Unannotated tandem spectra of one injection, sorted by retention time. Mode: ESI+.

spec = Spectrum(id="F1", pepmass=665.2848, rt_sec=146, peakList=[
    (306.1556, 999),
    (138.0582, 561),
    (186.0789, 408),
    (168.0701, 253),
    (165.0809, 228),
    (292.1416, 225),
    (219.1389, 195),
    (126.0580, 189),
    (262.1658, 176),
    (144.0690, 173),
    (307.1617, 165),
    (204.0891, 156),
    (284.0528, 153),
    (173.1337, 128)
])

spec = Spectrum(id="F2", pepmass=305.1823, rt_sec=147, peakList=[
    (100.0803, 999),
    (146.0856, 359),
    (137.1114, 210),
    (264.2123, 142),
    (86.1015, 132),
    (132.1055, 127),
    (221.1689, 115),
    (259.1696, 93),
    (125.0651, 79),
    (84.0851, 79),
    (215.1411, 73),
    (145.1005, 66),
    (137.0652, 66),
    (101.0789, 64)
])

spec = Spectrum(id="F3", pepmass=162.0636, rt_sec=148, peakList=[
    (144.0483, 999),
    (89.0438, 165),
    (116.0536, 165),
    (137.0640, 66),
    (145.0522, 54),
    (144.0837, 51),
    (94.0464, 36),
    (122.0428, 31)
])

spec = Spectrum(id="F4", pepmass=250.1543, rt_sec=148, peakList=[
    (137.0638, 999),
    (144.0839, 152),
    (158.1004, 137),
    (172.0798, 126),
    (168.0853, 105),
    (214.0902, 99),
    (143.0778, 68),
    (157.0885, 47),
    (138.0664, 43),
    (154.0677, 43),
    (169.0889, 41),
    (170.0994, 40),
    (160.0793, 37),
    (122.0387, 33)
])

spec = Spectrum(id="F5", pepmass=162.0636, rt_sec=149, peakList=[
    (144.0486, 999),
    (116.0534, 223),
    (89.0432, 168),
    (145.0504, 104),
    (137.0636, 58),
    (146.0638, 54),
    (143.0769, 41),
    (107.0544, 33),
    (72.0881, 32)
])

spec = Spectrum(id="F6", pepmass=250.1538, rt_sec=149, peakList=[
    (137.0641, 999),
    (144.0848, 166),
    (158.0998, 146),
    (168.0845, 146),
    (172.0786, 119),
    (169.0913, 74),
    (179.0725, 67),
    (138.0654, 67),
    (122.0393, 65),
    (143.0766, 64),
    (84.0869, 59),
    (156.0832, 58),
    (214.0912, 52),
    (232.0977, 47)
])

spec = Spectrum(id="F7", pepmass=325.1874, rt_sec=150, peakList=[
    (137.0638, 999),
    (84.0851, 311),
    (130.0915, 273),
    (147.1168, 219),
    (282.1847, 150),
    (110.0762, 141),
    (144.0844, 81),
    (123.0958, 64),
    (162.0574, 63),
    (129.1035, 59),
    (156.0803, 54),
    (111.0607, 52),
    (86.0992, 50),
    (236.1341, 50)
])

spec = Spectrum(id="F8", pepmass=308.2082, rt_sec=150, peakList=[
    (137.1117, 999),
    (264.2102, 856),
    (266.1885, 397),
    (221.1679, 390),
    (220.1845, 185),
    (262.1934, 170),
    (265.2130, 99),
    (84.0851, 79),
    (100.0799, 78),
    (222.1679, 62),
    (267.1907, 60),
    (130.0892, 59),
    (290.1925, 58),
    (138.1120, 56)
])

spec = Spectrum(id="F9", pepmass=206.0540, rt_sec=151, peakList=[
    (178.0542, 999),
    (132.0484, 864),
    (160.0419, 174),
    (179.0557, 61),
    (133.0506, 61),
    (206.0506, 55),
    (104.0544, 52),
    (148.0431, 34),
    (146.0642, 32)
])

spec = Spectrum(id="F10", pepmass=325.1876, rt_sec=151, peakList=[
    (137.0642, 999),
    (84.0856, 238),
    (282.1848, 183),
    (130.0909, 183),
    (110.0758, 175),
    (123.0970, 136),
    (138.0700, 110),
    (120.0855, 102),
    (162.0570, 101),
    (129.1075, 98),
    (147.1165, 93),
    (213.1252, 73),
    (144.0832, 67),
    (176.1115, 57)
])

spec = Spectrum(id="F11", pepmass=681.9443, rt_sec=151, peakList=[
    (306.1573, 999),
    (138.0588, 611),
    (292.1417, 547),
    (186.0792, 411),
    (187.1481, 323),
    (126.0590, 213),
    (168.0693, 196),
    (262.1703, 194),
    (215.1421, 191),
    (129.0586, 190),
    (165.0796, 180),
    (144.0701, 164),
    (307.1589, 127),
    (284.0564, 126)
])

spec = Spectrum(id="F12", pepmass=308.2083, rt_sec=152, peakList=[
    (137.1113, 999),
    (264.2096, 586),
    (221.1686, 468),
    (266.1898, 344),
    (262.1936, 122),
    (220.1846, 120),
    (138.1153, 102),
    (265.2137, 95),
    (84.0859, 78),
    (86.1008, 72),
    (205.1742, 62),
    (267.1913, 55),
    (222.1717, 50),
    (246.2001, 48)
])

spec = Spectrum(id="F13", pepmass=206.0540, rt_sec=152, peakList=[
    (178.0535, 999),
    (132.0486, 798),
    (160.0436, 168),
    (179.0590, 49),
    (133.0503, 32),
    (146.0644, 31),
    (148.0455, 31)
])

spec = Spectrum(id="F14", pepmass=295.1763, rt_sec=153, peakList=[
    (120.0850, 999),
    (136.0662, 275),
    (84.0496, 152),
    (186.0968, 130),
    (86.1018, 129),
    (107.0530, 129),
    (206.1196, 121),
    (166.0896, 112),
    (131.0532, 82),
    (103.0582, 76),
    (84.0850, 69),
    (130.0543, 67),
    (121.0866, 66),
    (232.0984, 55)
])

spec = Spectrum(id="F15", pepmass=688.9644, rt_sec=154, peakList=[
    (306.1573, 999),
    (187.1480, 580),
    (138.0591, 309),
    (215.1427, 305),
    (262.1682, 196),
    (186.0804, 193),
    (290.1738, 162),
    (165.0795, 156),
    (307.1622, 152),
    (168.0694, 120),
    (129.0590, 114),
    (502.7225, 112),
    (126.0593, 108),
    (284.0566, 102)
])

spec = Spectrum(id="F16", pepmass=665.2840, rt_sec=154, peakList=[
    (306.1578, 999),
    (138.0585, 407),
    (186.0795, 264),
    (262.1682, 229),
    (165.0798, 194),
    (126.0584, 191),
    (129.0587, 176),
    (219.1373, 162),
    (168.0693, 144),
    (307.1584, 123),
    (274.1322, 98),
    (284.0576, 96),
    (502.7195, 89),
    (144.0691, 88)
])

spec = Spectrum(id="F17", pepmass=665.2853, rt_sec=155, peakList=[
    (306.1571, 999),
    (138.0590, 496),
    (186.0799, 285),
    (219.1378, 208),
    (165.0797, 207),
    (126.0598, 180),
    (129.0583, 177),
    (262.1670, 173),
    (168.0696, 134),
    (307.1600, 132),
    (274.1310, 94),
    (502.7217, 92),
    (144.0696, 89),
    (132.1064, 89)
])

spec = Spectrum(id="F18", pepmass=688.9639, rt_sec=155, peakList=[
    (306.1574, 999),
    (187.1479, 427),
    (138.0591, 339),
    (215.1426, 232),
    (186.0788, 158),
    (262.1673, 155),
    (307.1596, 150),
    (165.0795, 146),
    (290.1754, 141),
    (129.0576, 123),
    (274.1317, 106),
    (284.0544, 103),
    (126.0586, 103),
    (168.0686, 91)
])

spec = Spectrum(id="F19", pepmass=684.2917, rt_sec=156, peakList=[
    (306.1574, 999),
    (138.0587, 437),
    (186.0793, 270),
    (262.1683, 223),
    (165.0784, 199),
    (187.1486, 176),
    (307.1610, 174),
    (129.0586, 167),
    (126.0596, 117),
    (168.0680, 117),
    (144.0696, 114),
    (274.1305, 103),
    (284.0559, 92),
    (215.1410, 83)
])

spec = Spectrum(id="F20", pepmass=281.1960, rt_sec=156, peakList=[
    (137.0638, 999),
    (86.1007, 259),
    (136.0766, 111),
    (138.0676, 106),
    (162.0432, 78),
    (264.1636, 73),
    (84.0852, 67),
    (110.0762, 61),
    (225.0791, 51),
    (129.1084, 43),
    (146.0657, 41),
    (163.1262, 39),
    (179.0715, 39),
    (87.1045, 35)
])

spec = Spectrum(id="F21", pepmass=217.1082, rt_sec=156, peakList=[
    (144.0844, 999),
    (154.1281, 120),
    (145.0882, 109),
    (169.0799, 90),
    (143.0749, 87),
    (117.0754, 52),
    (118.0663, 42),
    (130.0656, 35),
    (142.0681, 32),
    (178.0513, 30)
])

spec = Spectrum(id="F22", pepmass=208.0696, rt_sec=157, peakList=[
    (162.0588, 999),
    (144.0485, 263),
    (134.0640, 181),
    (116.0534, 111),
    (163.0616, 71),
    (148.0431, 44)
])

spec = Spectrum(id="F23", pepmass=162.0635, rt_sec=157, peakList=[
    (116.0542, 999),
    (144.0479, 976),
    (137.0643, 674),
    (89.0432, 450),
    (134.0647, 366),
    (122.0410, 272),
    (107.0533, 194),
    (94.0458, 147),
    (133.0597, 145),
    (117.0379, 89),
    (91.0592, 83),
    (105.0612, 81),
    (106.0694, 78),
    (105.0478, 69)
])

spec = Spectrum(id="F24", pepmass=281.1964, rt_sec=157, peakList=[
    (137.0641, 999),
    (86.1010, 324),
    (138.0676, 115),
    (162.0568, 113),
    (164.0978, 80),
    (84.0858, 76),
    (264.1584, 63),
    (175.1261, 45),
    (179.0739, 45),
    (136.0756, 43),
    (212.0056, 42),
    (130.0898, 40),
    (120.0845, 38),
    (225.0786, 37)
])

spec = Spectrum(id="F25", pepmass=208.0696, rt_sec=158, peakList=[
    (162.0589, 999),
    (144.0485, 258),
    (134.0641, 176),
    (116.0536, 132),
    (163.0622, 74),
    (148.0432, 70)
])

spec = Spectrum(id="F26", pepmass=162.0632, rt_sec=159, peakList=[
    (116.0536, 999),
    (144.0488, 678),
    (89.0435, 379),
    (134.0642, 372),
    (107.0533, 130),
    (117.0581, 116),
    (133.0557, 65),
    (145.0520, 60),
    (105.0486, 57),
    (106.0692, 47),
    (90.0434, 44),
    (91.0581, 42),
    (137.0643, 41)
])

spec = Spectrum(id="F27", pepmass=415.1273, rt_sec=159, peakList=[
    (162.0589, 999),
    (208.0639, 468),
    (190.0536, 203),
    (163.0623, 110),
    (209.0675, 49)
])

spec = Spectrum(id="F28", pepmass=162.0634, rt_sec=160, peakList=[
    (116.0537, 999),
    (144.0492, 606),
    (89.0433, 446),
    (134.0644, 369),
    (107.0533, 138),
    (117.0589, 119),
    (106.0694, 87),
    (145.0527, 76),
    (133.0563, 70),
    (105.0493, 42),
    (91.0593, 42)
])

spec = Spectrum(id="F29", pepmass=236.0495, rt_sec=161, peakList=[
    (162.0590, 999),
    (161.0512, 333),
    (178.0542, 177),
    (144.0486, 175),
    (133.0571, 171),
    (134.0630, 139),
    (116.0531, 133),
    (176.0739, 101),
    (148.0437, 95),
    (163.0615, 89),
    (220.0320, 85),
    (210.0454, 77),
    (188.0729, 65),
    (208.0079, 64)
])

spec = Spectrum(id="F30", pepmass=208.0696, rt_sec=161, peakList=[
    (162.0590, 999),
    (144.0486, 279),
    (134.0641, 181),
    (116.0537, 143),
    (148.0432, 82),
    (163.0619, 70)
])

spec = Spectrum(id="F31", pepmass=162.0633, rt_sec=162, peakList=[
    (116.0540, 999),
    (144.0491, 651),
    (89.0436, 380),
    (134.0638, 366),
    (117.0589, 124),
    (107.0533, 123),
    (106.0693, 85),
    (133.0562, 70),
    (145.0521, 67),
    (105.0502, 46),
    (91.0591, 41)
])

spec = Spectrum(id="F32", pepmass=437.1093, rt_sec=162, peakList=[
    (230.0457, 999),
    (162.0589, 352),
    (282.0315, 193),
    (231.0493, 123),
    (264.0216, 88),
    (208.0639, 80),
    (190.0536, 46),
    (163.0621, 43),
    (283.0355, 31)
])

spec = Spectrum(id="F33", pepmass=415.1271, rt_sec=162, peakList=[
    (162.0589, 999),
    (208.0638, 506),
    (190.0537, 191),
    (163.0622, 103),
    (209.0675, 52)
])

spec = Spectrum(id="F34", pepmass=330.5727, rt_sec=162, peakList=[
    (162.0592, 999),
    (282.0316, 432),
    (264.0217, 183),
    (256.0520, 125),
    (238.0424, 108),
    (163.0620, 88),
    (208.0635, 75),
    (254.0377, 71),
    (210.0468, 69),
    (202.0216, 67),
    (220.0321, 65),
    (246.0111, 64),
    (300.0417, 62),
    (228.0586, 55)
])

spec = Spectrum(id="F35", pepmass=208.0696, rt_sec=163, peakList=[
    (162.0590, 999),
    (144.0486, 271),
    (134.0642, 184),
    (116.0538, 141),
    (148.0434, 80),
    (163.0622, 71)
])

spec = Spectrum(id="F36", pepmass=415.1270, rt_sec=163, peakList=[
    (162.0589, 999),
    (208.0640, 488),
    (190.0534, 180),
    (163.0620, 100),
    (209.0674, 53)
])

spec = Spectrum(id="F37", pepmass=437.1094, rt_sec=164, peakList=[
    (230.0458, 999),
    (162.0589, 335),
    (282.0312, 176),
    (231.0488, 115),
    (208.0639, 89),
    (264.0203, 71),
    (163.0617, 38),
    (190.0536, 37),
    (246.0114, 30)
])

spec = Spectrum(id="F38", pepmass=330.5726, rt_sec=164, peakList=[
    (162.0589, 999),
    (282.0311, 399),
    (264.0209, 158),
    (238.0421, 129),
    (256.0523, 128),
    (163.0619, 110),
    (220.0310, 81),
    (254.0370, 78),
    (210.0484, 75),
    (208.0645, 75),
    (246.0105, 62),
    (202.0210, 62),
    (228.0569, 59),
    (144.0486, 59)
])

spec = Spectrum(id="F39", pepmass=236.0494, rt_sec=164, peakList=[
    (162.0589, 999),
    (144.0486, 210),
    (134.0642, 175),
    (116.0541, 108),
    (163.0626, 102),
    (220.0325, 98),
    (210.0478, 90),
    (148.0453, 87),
    (161.0530, 80),
    (208.0083, 79),
    (192.0368, 65),
    (228.0561, 64),
    (202.0204, 59),
    (190.0223, 51)
])

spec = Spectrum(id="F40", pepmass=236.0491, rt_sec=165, peakList=[
    (162.0591, 999),
    (134.0645, 216),
    (144.0497, 177),
    (116.0543, 115),
    (210.0479, 107),
    (192.0342, 93),
    (220.0297, 92),
    (208.0100, 87),
    (202.0196, 79),
    (163.0628, 76),
    (228.0575, 74),
    (148.0427, 73),
    (205.9939, 72),
    (146.0635, 71)
])

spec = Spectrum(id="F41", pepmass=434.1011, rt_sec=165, peakList=[
    (230.0458, 999),
    (162.0589, 607),
    (282.0314, 308),
    (208.0639, 177),
    (264.0213, 128),
    (190.0532, 110),
    (163.0620, 65),
    (300.0412, 64),
    (231.0488, 46),
    (246.0114, 40),
    (283.0352, 38),
    (256.0526, 33)
])

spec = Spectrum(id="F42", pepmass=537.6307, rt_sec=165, peakList=[
    (162.0590, 999),
    (453.0629, 600),
    (208.0636, 506),
    (282.0318, 462),
    (190.0537, 289),
    (471.0738, 199),
    (264.0216, 154),
    (454.0668, 152),
    (328.0376, 152),
    (163.0628, 104),
    (300.0408, 74),
    (209.0676, 63),
    (472.0751, 62),
    (246.0110, 57)
])

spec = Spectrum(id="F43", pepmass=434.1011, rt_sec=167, peakList=[
    (230.0460, 999),
    (162.0585, 748),
    (282.0315, 347),
    (208.0643, 202),
    (264.0226, 184),
    (190.0531, 139),
    (163.0447, 73),
    (246.0088, 65),
    (217.1213, 63),
    (309.0816, 61),
    (300.0399, 61),
    (256.0545, 59),
    (283.0352, 55),
    (225.0773, 55)
])

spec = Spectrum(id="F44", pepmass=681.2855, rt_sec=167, peakList=[
    (306.1576, 999),
    (267.1376, 434),
    (138.0590, 361),
    (186.0798, 217),
    (165.0798, 205),
    (166.0895, 190),
    (262.1680, 176),
    (126.0584, 163),
    (129.0588, 145),
    (307.1611, 142),
    (274.1320, 106),
    (168.0699, 100),
    (284.0580, 80),
    (162.0605, 72)
])

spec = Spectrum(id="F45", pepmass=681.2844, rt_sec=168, peakList=[
    (306.1577, 999),
    (267.1369, 371),
    (138.0591, 274),
    (262.1677, 209),
    (186.0804, 198),
    (165.0792, 195),
    (129.0589, 164),
    (126.0590, 150),
    (166.0902, 146),
    (307.1599, 124),
    (144.0701, 108),
    (523.2527, 89),
    (274.1320, 85),
    (168.0689, 84)
])

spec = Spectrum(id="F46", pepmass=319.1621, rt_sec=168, peakList=[
    (277.1325, 999),
    (302.1270, 390),
    (259.1216, 351),
    (231.0793, 276),
    (284.1157, 147),
    (233.1444, 126),
    (151.1275, 108),
    (278.1354, 103),
    (278.2265, 84),
    (150.0597, 75),
    (132.0484, 67),
    (303.1285, 54),
    (260.1252, 54),
    (110.0742, 52)
])

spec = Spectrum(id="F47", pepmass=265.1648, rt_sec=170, peakList=[
    (177.0579, 999),
    (145.0322, 765),
    (148.0262, 345),
    (120.0849, 335),
    (149.0636, 202),
    (117.0376, 199),
    (219.0628, 188),
    (176.0196, 173),
    (221.0605, 145),
    (146.0661, 129),
    (178.0361, 117),
    (178.0612, 106),
    (202.0358, 86),
    (194.0306, 82)
])

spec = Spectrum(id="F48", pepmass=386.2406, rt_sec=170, peakList=[
    (110.0759, 999),
    (340.2249, 678),
    (156.0811, 598),
    (84.0866, 334),
    (136.0798, 232),
    (341.2292, 225),
    (162.0583, 199),
    (164.0749, 195),
    (338.2088, 188),
    (116.0752, 172),
    (129.1074, 165),
    (166.1008, 159),
    (384.2206, 151),
    (114.0689, 134)
])

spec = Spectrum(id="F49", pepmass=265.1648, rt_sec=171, peakList=[
    (177.0586, 999),
    (145.0324, 832),
    (120.0849, 640),
    (117.0378, 250),
    (149.0635, 226),
    (116.0754, 176),
    (221.0587, 125),
    (178.0616, 106),
    (72.0871, 84),
    (103.0589, 83),
    (146.0349, 67),
    (148.0259, 66),
    (121.0875, 64),
    (110.0757, 62)
])

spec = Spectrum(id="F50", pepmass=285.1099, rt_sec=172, peakList=[
    (214.1008, 999),
    (171.0955, 420),
    (159.0947, 334),
    (260.1069, 243),
    (186.1053, 183),
    (215.1038, 174),
    (86.1000, 160),
    (156.0722, 146),
    (242.0965, 123),
    (116.0751, 119),
    (84.0855, 113),
    (185.0975, 98),
    (143.1212, 97),
    (110.0746, 96)
])

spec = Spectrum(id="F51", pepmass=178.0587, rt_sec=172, peakList=[
    (132.0487, 999),
    (160.0435, 136),
    (110.0648, 133),
    (133.0512, 116),
    (89.0445, 97),
    (104.0545, 93),
    (136.0437, 80),
    (161.0527, 65),
    (117.0373, 58),
    (93.0370, 55),
    (69.0022, 52),
    (149.0677, 50),
    (108.0496, 49),
    (105.0462, 48)
])

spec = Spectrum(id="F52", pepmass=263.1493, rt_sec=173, peakList=[
    (120.0854, 999),
    (177.0586, 450),
    (145.0321, 392),
    (116.0751, 226),
    (117.0378, 121),
    (103.0591, 106),
    (221.0586, 98),
    (149.0633, 82),
    (121.0882, 74),
    (70.0709, 70),
    (247.0750, 56),
    (203.0486, 44),
    (72.0853, 40)
])

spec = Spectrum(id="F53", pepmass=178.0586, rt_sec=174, peakList=[
    (132.0484, 999),
    (160.0440, 124),
    (136.0437, 111),
    (110.0636, 108),
    (104.0549, 98),
    (133.0520, 82),
    (89.0437, 61),
    (92.0550, 48),
    (91.0593, 48),
    (150.0608, 40)
])

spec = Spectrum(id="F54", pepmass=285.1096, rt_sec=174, peakList=[
    (214.1013, 999),
    (171.0949, 280),
    (159.0946, 268),
    (156.0718, 229),
    (186.1065, 219),
    (260.1061, 192),
    (116.0748, 189),
    (86.1030, 135),
    (242.0961, 114),
    (70.0714, 107),
    (215.1037, 98),
    (129.1055, 92),
    (143.1232, 90),
    (110.0753, 86)
])

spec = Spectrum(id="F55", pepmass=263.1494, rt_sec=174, peakList=[
    (120.0849, 999),
    (116.0746, 241),
    (177.0602, 142),
    (145.0324, 124),
    (103.0586, 118),
    (121.0883, 79),
    (70.0708, 75),
    (221.0592, 47)
])

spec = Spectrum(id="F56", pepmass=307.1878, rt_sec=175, peakList=[
    (70.0708, 999),
    (112.0912, 743),
    (120.0856, 399),
    (137.0645, 373),
    (264.2120, 359),
    (170.1004, 343),
    (128.0751, 256),
    (146.0318, 239),
    (137.1105, 203),
    (84.0866, 193),
    (110.0762, 192),
    (221.1685, 173),
    (86.1007, 171),
    (130.0700, 162)
])

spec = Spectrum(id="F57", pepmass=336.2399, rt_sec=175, peakList=[
    (206.1207, 999),
    (319.2052, 408),
    (234.1270, 367),
    (107.0533, 271),
    (207.1246, 163),
    (114.0967, 152),
    (188.0740, 151),
    (334.2170, 140),
    (149.0635, 133),
    (279.1371, 123),
    (84.0869, 107),
    (143.1232, 97),
    (136.0801, 89),
    (320.2072, 80)
])

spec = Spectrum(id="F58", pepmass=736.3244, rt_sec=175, peakList=[
    (306.1577, 999),
    (138.0590, 295),
    (186.0807, 229),
    (432.2477, 185),
    (165.0788, 168),
    (168.0683, 156),
    (262.1688, 138),
    (699.2823, 136),
    (315.1707, 123),
    (284.0572, 118),
    (307.1608, 116),
    (240.1379, 112),
    (502.7216, 110),
    (129.0589, 101)
])

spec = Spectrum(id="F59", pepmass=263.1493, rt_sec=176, peakList=[
    (120.0850, 999),
    (116.0748, 226),
    (103.0589, 141),
    (70.0709, 73),
    (121.0876, 69),
    (177.0578, 43),
    (145.0330, 40)
])

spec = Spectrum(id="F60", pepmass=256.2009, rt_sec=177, peakList=[
    (238.1833, 999),
    (220.1729, 568),
    (239.1861, 115),
    (221.1768, 79),
    (108.0849, 70),
    (124.1152, 67),
    (96.0845, 63),
    (122.1001, 51),
    (94.0700, 47),
    (120.0847, 45),
    (93.0734, 44),
    (192.1785, 43),
    (84.0860, 40),
    (110.0758, 40)
])

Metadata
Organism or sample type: Mus musculus
Instrument: impact
Method: LC-MS C18 positive ESI, maXis Impact
Extract: 50% methanol
Treatment: Trypanosoma cruzi infection (CL+Luc)
Time: day 21 post-infection
Latitude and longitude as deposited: 32.84 N, 117.26 W
Material: feces
Health: Chagas disease (infected)
Infection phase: post
Keywords: Chagas, fecal, Trypanosoma cruzi
